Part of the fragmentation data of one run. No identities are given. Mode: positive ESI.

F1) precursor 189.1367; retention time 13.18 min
189.138[999],134.095[461],149.119[431],173.082[193],160.104[124],150.123[120],148.114[112],187.120[109],
174.126[99],123.119[97]

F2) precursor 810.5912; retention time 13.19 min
184.073[999],810.601[249],150.127[216],808.604[191],146.978[123],270.979[101],752.524[96],740.478[91],
457.009[85],132.988[84]

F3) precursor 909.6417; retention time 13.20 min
909.644[999],842.469[96],843.471[93],226.951[72],795.596[51],785.502[44],905.830[44],200.950[42],
556.895[41],386.196[41]

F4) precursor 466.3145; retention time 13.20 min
466.319[999],324.351[53],464.435[49],436.336[48],450.362[48],226.949[47],463.360[46],435.381[45],
270.971[44],381.326[44]

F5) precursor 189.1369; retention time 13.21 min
149.120[999],189.138[800],134.096[550],135.102[197],140.040[136],159.086[116],117.962[111],145.073[106],
106.063[104],161.123[104]

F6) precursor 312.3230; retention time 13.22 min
312.326[999],116.104[152],158.958[113],172.172[105],102.094[97],310.132[88],195.176[69],243.941[67],
310.218[59],130.118[57]

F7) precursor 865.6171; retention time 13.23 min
865.622[999],862.427[64],727.571[55],684.637[49],146.982[46],464.926[46],133.059[45],442.352[45],
835.584[41],657.806[39]

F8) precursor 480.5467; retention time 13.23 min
480.548[999],477.331[165],478.341[84],286.951[75],133.103[66],200.957[64],98.054[61],459.744[58],
256.300[55],448.265[54]

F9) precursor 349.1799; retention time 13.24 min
349.184[999],184.071[227],173.131[150],311.228[121],347.258[119],335.160[99],184.889[88],264.257[79],
306.242[73],203.774[57]

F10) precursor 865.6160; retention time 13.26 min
865.619[999],495.297[324],479.349[241],475.317[213],393.291[203],477.335[197],496.303[166],862.529[156],
586.240[154],254.123[150]

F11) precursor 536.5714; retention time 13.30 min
536.578[999],495.298[370],284.292[92],285.294[82],465.326[75],165.088[68],496.300[68],200.947[62],
478.338[60],332.005[59]

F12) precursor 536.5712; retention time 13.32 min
536.578[999],284.292[214],495.299[90],336.919[63],449.328[61],533.382[60],264.266[57],286.318[57],
202.954[51],493.315[51]

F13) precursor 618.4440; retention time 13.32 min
285.242[999],477.433[427],540.019[413],150.129[394],616.176[370],616.569[370],257.212[367],334.219[334],
618.445[324],351.960[318]

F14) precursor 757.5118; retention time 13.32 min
757.515[999],184.072[846],755.555[401],754.557[283],624.840[240],164.011[219],753.537[219],755.499[211],
141.164[205],301.147[205]

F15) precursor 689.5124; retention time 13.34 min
689.518[999],549.489[242],686.448[173],687.440[130],687.476[104],550.495[92],184.073[87],151.133[70],
375.045[60],158.966[55]

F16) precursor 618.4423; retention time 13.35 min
540.004[999],616.564[926],285.240[724],476.000[707],393.969[460],315.011[443],618.447[421],558.167[410],
315.997[387],433.979[376]

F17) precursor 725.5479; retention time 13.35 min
725.555[999],685.426[388],686.435[327],146.982[188],542.486[188],216.918[161],587.519[144],189.138[140],
149.131[138],553.491[131]

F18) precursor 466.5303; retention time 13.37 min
466.532[999],129.989[100],135.004[82],463.353[78],464.416[73],244.975[72],463.413[69],464.279[69],
212.233[68],242.287[68]

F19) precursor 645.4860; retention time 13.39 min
645.487[999],135.002[89],507.441[75],244.980[72],226.947[69],327.192[64],334.982[63],630.612[63],
353.914[61],380.945[59]

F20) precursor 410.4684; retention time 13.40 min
410.467[999],184.071[399],264.275[153],289.146[129],286.183[106],135.011[104],408.255[99],408.360[95],
201.053[92],278.996[88]

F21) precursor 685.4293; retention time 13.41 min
685.433[999],150.125[130],226.946[39],683.430[31],375.052[30],651.466[29],617.514[28],172.140[28],
343.231[28],533.898[27]

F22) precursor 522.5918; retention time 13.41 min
522.597[999],479.357[39],497.304[36],270.312[35],520.576[35],298.351[28],184.891[28],461.350[26],
481.364[25],271.318[25]

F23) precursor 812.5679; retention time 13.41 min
150.127[999],184.073[184],151.130[126],135.102[57],810.588[38],185.079[22]

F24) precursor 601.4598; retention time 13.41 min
601.466[999],558.547[118],135.002[101],559.563[90],200.957[87],584.911[73],187.144[70],150.127[63],
276.181[62],598.543[62]

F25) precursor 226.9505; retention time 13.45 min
186.984[999],167.182[860],140.993[804],126.082[735],148.958[735],184.207[708],225.205[693],185.104[680],
211.121[680],197.105[666]

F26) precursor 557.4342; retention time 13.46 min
557.438[999],200.954[297],226.952[291],243.954[208],524.846[189],271.315[186],420.898[172],218.924[169],
252.150[153],491.914[150]

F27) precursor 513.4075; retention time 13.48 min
513.415[999],475.312[251],243.943[198],511.397[159],309.948[147],270.977[145],476.320[135],396.883[122],
511.569[118],261.119[114]

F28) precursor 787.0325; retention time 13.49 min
184.072[999],122.096[880],124.087[477],787.038[390],784.538[274],719.865[216],137.007[179],226.954[177],
150.129[169],123.091[166]

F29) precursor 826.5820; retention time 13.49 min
164.143[999],264.266[343],165.147[215],810.684[163],161.109[117],811.699[117],252.270[116],824.532[105],
265.272[96],282.279[91]

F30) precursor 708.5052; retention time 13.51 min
495.264[999],708.514[430],551.329[406],496.267[260],439.202[232],664.454[205],607.397[199],663.453[164],
552.327[119],665.460[117]

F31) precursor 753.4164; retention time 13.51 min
685.436[999],686.440[430],751.526[157],638.890[98],94.068[81],712.524[76],612.506[75],164.003[73],
465.266[73],499.326[72]

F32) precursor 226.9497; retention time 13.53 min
158.962[999],181.165[652],127.148[591],208.165[560],114.131[550],111.114[540],211.121[540],97.111[530],
167.181[530],184.204[520]

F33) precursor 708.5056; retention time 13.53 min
495.264[999],708.509[912],663.455[565],551.325[429],496.261[354],439.202[307],664.455[307],552.333[285],
607.386[203],608.392[183]

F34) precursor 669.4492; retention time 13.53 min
669.453[999],441.247[204],429.075[179],135.003[175],158.963[167],226.952[142],469.268[132],143.073[120],
211.210[118],173.155[103]

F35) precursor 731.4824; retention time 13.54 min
686.437[999],687.442[752],688.441[214],685.443[107],731.489[106],689.452[99],592.569[92],184.075[85],
727.961[83],729.464[58]

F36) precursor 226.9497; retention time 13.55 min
158.964[999],184.199[916],100.115[888],167.138[874],143.965[763],169.075[763],214.130[763],225.136[680],
135.912[638],225.199[541]

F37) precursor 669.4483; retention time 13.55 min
669.456[999],441.244[185],229.181[172],413.212[170],311.293[158],305.152[154],158.970[151],395.912[147],
107.088[138],472.284[138]

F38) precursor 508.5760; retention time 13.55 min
508.581[999],465.365[226],464.349[137],331.019[118],468.271[110],474.814[110],436.382[109],346.358[105],
506.336[103],506.563[103]

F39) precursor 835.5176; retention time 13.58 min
173.078[999],652.598[63],174.082[53],226.952[32],685.429[29],765.508[27],175.116[25],654.579[24],
266.283[24],833.267[23]

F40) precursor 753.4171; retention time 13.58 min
685.434[999],686.431[508],750.528[186],613.550[130],687.449[127],751.527[117],751.598[113],323.291[112],
145.996[108],326.901[105]

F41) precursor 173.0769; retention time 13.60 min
173.077[999],158.078[149],171.103[122],160.094[120],135.103[107],148.977[103],159.093[81],107.961[77],
142.163[50]

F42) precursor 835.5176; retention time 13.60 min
173.079[999],175.123[68],174.081[67],226.948[39],685.437[37],184.072[34],175.086[31],769.526[28],
832.628[27],833.654[26]

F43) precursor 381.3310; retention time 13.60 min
381.332[999],158.962[230],295.301[147],315.005[133],107.964[113],228.235[113],268.288[113],134.999[111],
312.044[108],243.938[106]

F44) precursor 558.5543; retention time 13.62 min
558.557[999],135.000[248],226.952[213],420.893[176],271.128[126],336.934[124],488.970[119],556.595[119],
300.233[111],354.893[111]

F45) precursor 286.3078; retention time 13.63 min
286.310[999],216.925[312],239.151[250],202.878[153],153.126[132],165.168[127],203.090[106],259.097[106],
217.114[99],270.110[90]

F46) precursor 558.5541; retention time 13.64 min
558.559[999],226.950[245],352.902[236],216.927[182],195.037[171],271.984[134],421.899[130],136.916[128],
355.061[128],362.927[128]

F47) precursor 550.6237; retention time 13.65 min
550.630[999],299.351[114],135.006[72],288.907[71],479.349[68],296.267[63],484.373[61],132.993[60],
150.126[60],509.033[60]

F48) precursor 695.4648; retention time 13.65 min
695.473[999],420.891[269],226.950[253],127.041[182],523.321[180],135.006[161],200.952[161],136.119[154],
437.224[154],488.900[150]

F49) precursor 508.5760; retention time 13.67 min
508.581[999],270.313[67],465.375[55],282.318[50],218.924[49],466.501[45],107.964[44],216.924[42],
256.294[42],132.986[41]

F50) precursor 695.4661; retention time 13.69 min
695.476[999],226.948[158],442.242[131],441.252[120],311.297[89],495.285[85],123.114[81],488.858[81],
150.129[73],282.967[72]

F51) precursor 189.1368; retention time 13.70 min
189.138[999],134.096[637],149.122[533],150.124[205],135.095[104],118.965[102],187.116[101],174.118[91],
131.957[85],148.110[85]

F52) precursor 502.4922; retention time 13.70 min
463.355[999],502.495[581],462.340[500],464.359[415],461.336[390],248.085[281],459.334[279],500.524[221],
247.084[203],460.322[185]

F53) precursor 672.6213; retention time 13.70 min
672.625[999],150.128[250],138.054[184],173.079[179],386.263[172],613.467[172],136.111[165],184.073[162],
438.918[160],216.923[158]

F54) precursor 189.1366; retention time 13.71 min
189.138[999],134.097[457],149.120[409],146.091[110],173.108[95],136.077[85],106.067[79],150.124[79],
156.078[77],135.104[71]

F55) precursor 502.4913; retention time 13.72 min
502.495[999],463.354[676],461.340[435],462.341[163],247.085[140],464.362[139],500.448[116],226.956[101],
500.519[96],481.368[82]

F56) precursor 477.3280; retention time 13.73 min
256.261[999],270.976[639],284.292[548],475.322[382],342.867[360],435.352[348],178.026[331],129.989[314],
135.002[314],226.944[314]

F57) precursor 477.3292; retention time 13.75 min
477.331[999],270.976[838],135.002[661],475.317[620],256.265[490],445.800[373],312.327[348],195.126[338],
347.303[313],257.264[303]

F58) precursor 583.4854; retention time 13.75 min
583.488[999],581.437[298],226.950[275],135.004[217],107.966[130],158.963[124],523.611[124],293.154[122],
536.040[117],176.942[111]

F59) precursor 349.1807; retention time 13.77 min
349.184[999],314.153[83],150.127[69],347.274[69],309.115[51],346.025[44],309.192[41]

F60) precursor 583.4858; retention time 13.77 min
583.490[999],150.127[325],135.003[198],151.128[198],270.977[192],536.573[184],299.161[142],362.919[142],
430.911[140],354.334[135]

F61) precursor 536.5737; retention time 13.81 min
536.577[999],264.268[839],520.510[673],521.512[318],282.277[287],284.295[196],502.491[135],265.272[134],
283.275[111],522.514[87]

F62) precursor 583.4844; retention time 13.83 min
583.490[999],536.576[166],581.283[99],270.978[85],461.351[85],200.949[83],158.967[80],252.884[77],
447.899[77],564.554[77]

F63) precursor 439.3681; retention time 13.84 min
439.375[999],216.920[69],437.335[66],107.970[62],354.866[62],151.131[56],217.199[56],396.995[56],
224.090[55],436.948[55]

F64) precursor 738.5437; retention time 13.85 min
738.547[999],736.565[63],484.326[57],226.955[50],135.004[47],735.551[43],271.249[36],558.483[33],
217.110[33],735.990[33]

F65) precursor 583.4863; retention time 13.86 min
583.489[999],447.916[94],270.260[84],310.197[80],226.965[74],378.901[71],581.383[71],150.129[70],
227.962[70],158.971[65]

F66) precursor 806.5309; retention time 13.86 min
738.546[999],739.548[878],735.537[325],226.947[321],736.544[281],762.539[249],365.135[195],185.076[188],
760.531[165],804.706[165]

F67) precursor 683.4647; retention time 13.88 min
683.472[999],150.129[271],216.921[164],135.004[147],681.493[145],619.533[139],680.420[128],272.877[121],
680.473[121],226.953[112]

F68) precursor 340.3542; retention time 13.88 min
340.358[999],330.126[78],270.974[72],205.074[67],215.183[60],202.991[57],198.188[47],206.156[47],
256.263[45],310.151[45]

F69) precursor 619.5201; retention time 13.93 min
619.518[999],455.988[823],373.966[815],617.453[711],540.003[695],616.579[671],466.550[639],617.414[599],
393.969[567],477.996[519]

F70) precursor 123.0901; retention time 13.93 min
103.955[999],106.065[945],123.093[945],121.093[900],105.954[636],107.070[536]

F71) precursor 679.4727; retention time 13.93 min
150.127[999],151.134[413],679.476[357],406.946[210],382.178[147],201.118[145],677.440[145],185.989[142],
266.241[140],173.068[133]

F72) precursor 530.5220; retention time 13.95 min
530.527[999],200.948[138],216.917[127],192.179[107],247.089[104],173.079[98],465.223[90],271.981[89],
273.019[84],136.111[77]

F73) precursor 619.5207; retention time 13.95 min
619.522[999],540.003[514],617.487[385],617.424[321],329.963[305],334.950[273],274.946[265],391.977[253],
173.082[245],226.958[241]

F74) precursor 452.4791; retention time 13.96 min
452.482[999],226.124[91],228.222[81],386.990[71],408.988[71],150.129[69],298.961[69],256.259[68],
288.294[68],158.963[64]

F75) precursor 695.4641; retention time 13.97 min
695.465[999],692.465[249],150.127[176],181.159[167],417.245[152],557.887[137],691.587[132],474.962[127],
422.980[125],496.174[124]

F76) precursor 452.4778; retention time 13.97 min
452.483[999],256.265[115],299.313[100],296.297[91],229.234[88],385.184[87],200.203[85],184.208[83],
285.298[82],228.234[77]

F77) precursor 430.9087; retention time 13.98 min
226.951[999],428.314[223],429.307[164],175.953[138],362.934[128],219.980[117],294.932[108],158.965[97],
296.342[95],136.112[91]

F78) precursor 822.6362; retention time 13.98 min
822.640[999],226.952[275],150.126[237],217.105[174],203.068[156],697.469[131],258.924[128],735.187[124],
285.241[113],752.571[106]

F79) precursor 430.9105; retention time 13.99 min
226.951[999],429.327[205],158.964[146],133.105[126],294.946[112],428.433[112],334.226[107],90.976[101],
338.295[99],411.367[97]

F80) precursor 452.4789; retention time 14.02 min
452.482[999],228.232[218],256.261[125],450.368[82],382.260[68],98.987[66],405.855[62],424.344[58],
257.264[57],190.970[55]

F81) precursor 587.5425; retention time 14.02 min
587.547[999],585.461[485],150.125[193],235.111[164],380.965[144],174.943[141],512.694[132],369.891[130],
173.077[128],287.083[119]

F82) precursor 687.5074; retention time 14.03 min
619.525[999],685.444[988],620.528[464],617.502[413],150.125[337],618.535[262],685.159[218],126.046[205],
352.900[205],354.892[191]

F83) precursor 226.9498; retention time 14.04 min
184.205[999],158.965[837],168.151[837],111.079[808],210.121[793],195.101[778],153.133[764],171.116[690],
225.092[646],185.124[617]

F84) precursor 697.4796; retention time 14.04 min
697.486[999],150.126[118],695.632[102],264.268[94],469.272[94],441.248[74],189.141[70],223.170[68],
452.293[66],163.148[62]

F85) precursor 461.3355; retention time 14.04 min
461.337[999],132.985[318],323.900[239],311.011[218],158.965[197],207.029[197],324.904[197],270.968[190],
193.168[187],459.365[180]

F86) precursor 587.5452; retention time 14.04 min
587.552[999],585.470[197],150.127[144],585.525[112],352.904[109],284.200[107],387.359[105],326.905[101],
511.376[99],514.552[93]

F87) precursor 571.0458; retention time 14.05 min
530.524[999],571.053[637],531.521[602],569.438[408],229.103[328],226.948[228],157.097[180],158.966[180],
419.410[180],569.367[180]

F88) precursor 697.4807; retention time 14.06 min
697.486[999],441.247[183],442.251[86],257.208[73],469.281[64],419.268[61],497.313[55],498.307[50],
243.082[47],109.027[33]

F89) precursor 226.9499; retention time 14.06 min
199.116[999],116.972[785],167.140[730],167.179[662],111.115[606],129.074[595],158.960[572],142.158[550],
210.101[516],198.115[471]

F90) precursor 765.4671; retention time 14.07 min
697.486[999],698.487[292],441.249[188],442.256[87],508.530[80],384.239[77],497.300[75],700.492[75],
257.207[69],285.198[67]

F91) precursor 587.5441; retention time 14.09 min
587.548[999],585.464[91],220.186[56],302.208[56],200.954[48],361.287[45],301.213[43],329.212[43],
521.160[43],521.464[43]

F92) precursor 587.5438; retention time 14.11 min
587.548[999],585.461[222],150.131[117],135.000[88],198.182[68],585.399[67],386.939[59],256.167[57],
315.008[57],350.996[57]

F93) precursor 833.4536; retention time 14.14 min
697.485[999],698.490[419],699.485[221],441.256[135],497.304[66],243.943[63],697.564[53],174.954[52],
831.637[51],286.954[49]

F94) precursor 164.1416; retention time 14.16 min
164.143[999],135.104[625],134.096[271],149.119[212],136.106[73],148.112[66],120.077[45],121.086[41],
150.121[36],122.087[31]

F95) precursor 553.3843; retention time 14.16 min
550.629[999],551.632[877],508.546[318],313.179[219],298.349[125],509.544[117],267.294[116],315.195[107],
484.022[105],551.448[105]

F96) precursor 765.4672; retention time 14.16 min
697.485[999],698.492[408],441.246[234],497.306[120],699.484[105],719.463[102],145.049[89],700.508[89],
696.536[73],733.973[70]

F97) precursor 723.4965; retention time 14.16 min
723.501[999],469.280[170],441.246[140],150.126[108],467.256[102],523.324[102],685.425[101],686.432[86],
135.004[84],448.295[83]

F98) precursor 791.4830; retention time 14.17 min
723.503[999],724.504[624],722.506[350],789.673[204],135.002[184],789.582[182],789.636[168],453.972[144],
127.041[141],150.126[137]

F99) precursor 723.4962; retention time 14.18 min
723.498[999],469.277[147],685.435[122],150.128[95],311.257[89],136.109[85],447.293[84],226.069[73],
495.294[68],219.083[52]

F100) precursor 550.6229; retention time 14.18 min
550.626[999],508.549[162],547.429[108],547.467[101],509.546[79],254.295[70],298.347[58],548.591[58],
193.157[54],482.299[52]

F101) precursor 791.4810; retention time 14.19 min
723.501[999],724.507[566],725.509[265],495.284[216],789.630[207],469.277[172],788.629[164],448.911[141],
150.130[131],354.892[131]

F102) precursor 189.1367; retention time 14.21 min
189.139[999],134.095[540],149.120[519],135.099[96],137.973[65],160.102[64],171.090[60],150.125[59],
159.093[59],160.049[58]

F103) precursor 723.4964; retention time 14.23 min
723.500[999],467.256[116],685.434[86],686.433[84],683.418[82],270.975[75],468.272[73],469.276[58],
498.314[58],283.215[55]

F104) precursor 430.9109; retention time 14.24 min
226.950[999],158.963[206],429.319[196],429.376[162],165.090[144],163.115[123],385.343[121],271.242[119],
374.309[111],412.380[101]

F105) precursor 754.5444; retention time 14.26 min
754.555[999],469.273[926],752.540[926],150.125[883],688.616[682],619.514[542],525.372[512],709.372[475],
751.520[469],497.329[414]

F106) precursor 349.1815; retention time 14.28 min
349.183[999],150.129[108],217.126[108],282.956[96],347.333[87],347.251[84],311.011[75],279.023[59],
304.975[53]

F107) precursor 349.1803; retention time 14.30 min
349.182[999],347.168[101],168.088[62],197.978[57],164.138[47],226.962[39],281.001[39],240.979[37],
347.247[34],347.199[33]

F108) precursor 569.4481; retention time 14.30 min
569.457[999],226.953[302],530.521[279],158.964[274],430.917[232],566.623[208],362.924[140],521.600[136],
158.988[134],381.427[125]

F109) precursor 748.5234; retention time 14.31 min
748.531[999],709.380[498],745.602[340],681.483[331],134.998[291],150.131[262],710.380[253],693.360[219],
393.225[207],189.137[199]

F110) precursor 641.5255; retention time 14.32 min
641.531[999],311.300[430],599.486[354],359.215[248],357.210[218],639.362[215],294.160[197],341.361[191],
639.508[188],606.923[185]

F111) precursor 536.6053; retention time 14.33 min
536.609[999],534.560[196],401.935[162],90.976[155],265.978[152],398.992[139],274.975[137],533.568[134],
123.116[121],331.154[121]

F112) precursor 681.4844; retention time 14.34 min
681.490[999],150.126[268],547.849[123],613.451[114],202.991[108],216.920[105],679.457[102],624.489[100],
216.063[95],136.114[92]

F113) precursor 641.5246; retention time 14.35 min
641.533[999],599.477[322],638.510[302],359.223[245],597.465[182],638.628[175],301.185[164],601.489[160],
150.126[151],602.495[138]

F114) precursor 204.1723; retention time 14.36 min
204.173[999],148.110[368],162.133[145],188.140[142],158.983[138],135.003[134],135.099[134],160.107[129],
174.129[112],159.104[90]

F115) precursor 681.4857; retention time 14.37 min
681.491[999],150.129[147],270.973[137],679.490[104],151.130[94],158.956[94],679.452[94],678.710[92],
678.481[90],134.996[89]

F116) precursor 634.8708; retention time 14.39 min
158.965[999],226.951[859],150.129[316],283.266[152],135.003[118],632.469[113],362.925[108],129.990[106],
346.208[105],632.525[98]

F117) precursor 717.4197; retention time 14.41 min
717.425[999],497.279[439],441.211[291],150.128[260],226.950[217],498.278[181],647.551[155],482.242[153],
158.958[140],269.237[140]

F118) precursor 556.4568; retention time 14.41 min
556.463[999],270.976[435],352.902[325],278.120[306],135.003[298],216.127[251],509.553[239],554.353[235],
486.214[227],553.314[227]

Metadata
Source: Actinomyces meyeri
Acquired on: maXis
Sample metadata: material: biofilm extract
Study: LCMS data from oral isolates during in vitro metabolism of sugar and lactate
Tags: oral bacteria
Accession: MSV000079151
